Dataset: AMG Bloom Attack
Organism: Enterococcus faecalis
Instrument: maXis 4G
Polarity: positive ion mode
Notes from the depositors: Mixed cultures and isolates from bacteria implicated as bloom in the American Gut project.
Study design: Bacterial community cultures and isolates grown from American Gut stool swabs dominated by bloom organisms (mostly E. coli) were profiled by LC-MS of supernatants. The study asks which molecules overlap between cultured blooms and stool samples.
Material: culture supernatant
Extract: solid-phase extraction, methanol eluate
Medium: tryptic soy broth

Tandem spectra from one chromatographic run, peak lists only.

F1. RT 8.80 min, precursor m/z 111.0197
#Ion m/z	int
79.9952	86
88.0032	811
96.0059	95
97.0099	1000
98.0093	80
98.0403	107
100.0078	89
100.9422	89
101.0082	65
105.9511	65
106.0139	627
106.0983	50
107.0101	104
107.0282	59
109.0178	249

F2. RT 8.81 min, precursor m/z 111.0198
#Ion m/z	int
78.9965	236
83.0612	97
88.0037	921
89.0042	120
97.0084	1000
98.0073	262
100.0110	116
106.0142	607
107.0134	243
109.0234	97

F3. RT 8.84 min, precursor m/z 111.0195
#Ion m/z	int
78.9982	90
88.0045	496
89.0020	93
93.9558	84
95.0452	69
97.0090	1000
98.0056	511
100.0122	72
100.0319	87
106.0129	676
106.8608	45
107.0137	201
107.1246	72
109.0157	126

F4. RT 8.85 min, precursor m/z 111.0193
#Ion m/z	int
79.9961	92
88.0047	464
97.0086	1000
98.0045	95
99.0130	65
100.0106	45
106.0121	301
107.0124	220

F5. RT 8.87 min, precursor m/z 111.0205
#Ion m/z	int
79.9971	74
87.0028	74
88.0055	516
88.9992	105
97.0093	1000
98.0070	270
100.0119	105
100.9938	105
101.0096	105
106.0154	474
107.0122	81
109.0191	144
111.0175	77

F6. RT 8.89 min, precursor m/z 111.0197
#Ion m/z	int
77.9944	73
88.0036	519
97.0089	611
97.0999	67
98.0084	347
100.0101	51
106.0147	1000
107.0104	86

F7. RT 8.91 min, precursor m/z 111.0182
#Ion m/z	int
84.9938	135
87.0022	218
88.0024	363
89.0008	121
92.9476	59
97.0076	716
98.0041	322
106.0143	1000
107.0094	97

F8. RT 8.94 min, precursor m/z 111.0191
#Ion m/z	int
79.9963	108
82.9373	82
88.0041	420
89.9975	52
96.9163	82
97.0102	1000
98.0079	149
100.0141	234
106.0139	803
107.0123	242
111.0195	126

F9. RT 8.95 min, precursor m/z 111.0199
#Ion m/z	int
77.9978	44
88.0059	382
88.9995	96
92.9881	99
96.0054	121
97.0080	1000
102.9560	99
106.0163	805
107.0119	81
109.0178	125

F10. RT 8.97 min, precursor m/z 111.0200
#Ion m/z	int
78.9989	360
88.0018	59
89.0009	172
96.9690	134
97.0091	317
98.0102	167
98.9867	172
106.0152	1000
107.0122	306

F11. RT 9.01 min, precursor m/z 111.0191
#Ion m/z	int
88.0023	415
89.0022	120
95.0251	97
97.0099	1000
98.0055	221
101.1367	85
106.0133	775
107.0140	213

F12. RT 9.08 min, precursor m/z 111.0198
#Ion m/z	int
87.0035	156
88.0023	123
96.0090	76
97.0098	1000
98.0120	134
100.0092	91
106.0151	714
109.0142	98

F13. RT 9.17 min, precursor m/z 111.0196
#Ion m/z	int
78.9969	63
82.0636	54
87.0003	93
88.0074	128
89.0008	66
97.0085	1000
100.0140	173
106.0133	445
107.0105	302
109.0217	152

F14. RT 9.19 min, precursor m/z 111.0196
#Ion m/z	int
88.0044	329
92.9938	159
97.0094	1000
98.0048	141
100.0095	165
106.0152	323
107.0104	153

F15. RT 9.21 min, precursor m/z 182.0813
#Ion m/z	int
104.0574	71
109.0672	102
110.0698	110
122.0567	91
138.0832	71
153.1380	220
155.1164	94
164.0630	134
165.0783	91
182.0845	1000

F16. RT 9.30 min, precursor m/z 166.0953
#Ion m/z	int
83.0616	109
103.0535	132
119.0880	106
120.0821	1000
122.0857	60
123.0775	109
124.0862	517
125.0724	68
125.0929	132
137.0706	87
139.1222	174
147.9520	113
148.0895	106
149.0730	79
166.0975	887

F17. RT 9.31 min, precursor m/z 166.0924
#Ion m/z	int
103.0513	82
109.1009	65
110.0620	79
120.0800	609
124.0659	65
124.0868	1000
125.0794	58
137.9674	48
139.1226	92
148.0880	75
149.0621	151
166.0960	623

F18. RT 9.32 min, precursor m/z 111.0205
#Ion m/z	int
88.0106	163
97.0085	1000
97.9953	83
99.0075	93
106.0116	239
107.0123	100

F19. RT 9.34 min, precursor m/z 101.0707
#Ion m/z	int
84.0431	90
101.0700	1000

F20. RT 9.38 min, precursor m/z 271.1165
#Ion m/z	int
105.0716	181
108.0820	134
151.1112	252
158.1173	228
158.1728	142
183.1536	291
210.1861	150
211.1479	402
254.2394	95
271.1147	1000

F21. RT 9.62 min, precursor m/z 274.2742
#Ion m/z	int
107.9676	53
148.0976	70
153.0552	59
197.1460	125
203.0817	111
233.1263	50
236.0704	64
257.2689	47
274.2771	1000

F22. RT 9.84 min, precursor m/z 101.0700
#Ion m/z	int
100.0762	79
100.9434	114
101.0700	1000
101.1785	43

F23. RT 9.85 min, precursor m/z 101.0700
#Ion m/z	int
97.9996	37
101.0696	1000

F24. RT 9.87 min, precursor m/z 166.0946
#Ion m/z	int
95.0513	54
103.0539	82
120.0852	115
121.0842	151
122.0985	57
124.0851	807
125.0724	178
139.1245	214
166.0954	1000

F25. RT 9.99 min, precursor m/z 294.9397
#Ion m/z	int
90.9757	1000
133.0312	82
152.0724	75
157.1810	72
158.9635	853
160.9676	68
169.0762	78
188.1165	72
193.0700	96
206.1026	78
213.1156	102
216.1052	154
224.8755	78
226.9522	252
226.9846	119
233.1107	150
235.1274	130
237.2663	44
252.1231	96
254.2831	167
254.9838	85
293.2122	61

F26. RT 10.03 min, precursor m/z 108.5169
#Ion m/z	int
82.0124	92
82.0649	113
83.9956	164
86.9986	297
88.0023	569
89.0016	159
95.0134	123
97.0083	1000
98.0030	159
99.0063	185
106.0151	974
106.9958	144
107.0142	236

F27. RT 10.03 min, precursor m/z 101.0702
#Ion m/z	int
79.9965	71
88.0234	70
89.0027	419
97.0096	40
98.0066	1000
99.0078	99

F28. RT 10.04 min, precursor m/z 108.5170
#Ion m/z	int
77.0016	59
77.9983	66
83.0622	61
86.0053	54
87.0036	633
87.0635	59
88.0035	579
88.0252	63
89.0899	56
93.0205	59
94.0026	44
95.0114	44
96.0080	477
97.0089	1000
98.0114	312
100.0337	78
104.0378	71
105.0141	161
105.8568	59
106.0136	725
107.0137	136

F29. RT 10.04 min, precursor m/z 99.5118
#Ion m/z	int
78.9982	42
88.0035	415
89.0028	41
97.0088	1000
98.0066	220

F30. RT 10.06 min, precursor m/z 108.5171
#Ion m/z	int
87.0034	1000
95.0115	43
96.0084	616
97.0089	89
105.0144	59
106.0144	72

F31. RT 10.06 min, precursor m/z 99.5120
#Ion m/z	int
78.9970	63
87.0038	402
88.0040	482
90.9458	75
96.0077	232
97.0088	1000
98.0061	231

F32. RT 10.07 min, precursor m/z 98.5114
#Ion m/z	int
77.9985	46
87.0033	993
88.0038	99
88.0220	55
90.9474	67
96.0085	1000
97.0087	277

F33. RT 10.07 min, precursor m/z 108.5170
#Ion m/z	int
77.9982	87
86.0053	70
87.0033	1000
95.0104	48
96.0086	772
99.9467	42
105.0135	89

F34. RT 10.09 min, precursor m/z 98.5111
#Ion m/z	int
77.9984	55
87.0030	1000
90.9467	63
96.0086	733
97.0075	111

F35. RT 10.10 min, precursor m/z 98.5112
#Ion m/z	int
77.9989	40
87.0034	866
90.9460	48
95.0106	53
96.0084	1000
97.0078	70

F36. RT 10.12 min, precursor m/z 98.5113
#Ion m/z	int
77.9980	61
86.0053	55
87.0033	1000
90.9462	61
95.0105	45
96.0081	787
97.0101	43

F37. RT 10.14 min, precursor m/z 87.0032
#Ion m/z	int
77.0010	610
82.0606	542
87.0037	1000

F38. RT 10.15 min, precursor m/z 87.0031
#Ion m/z	int
77.0002	821
78.0160	1000
84.0138	770
87.0029	718

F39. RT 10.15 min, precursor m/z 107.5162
#Ion m/z	int
76.9993	51
86.0059	925
87.0023	139
88.9309	135
93.0196	95
95.0107	1000
96.0087	239
99.9488	69

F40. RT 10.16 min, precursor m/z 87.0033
#Ion m/z	int
77.9956	446
87.0020	1000
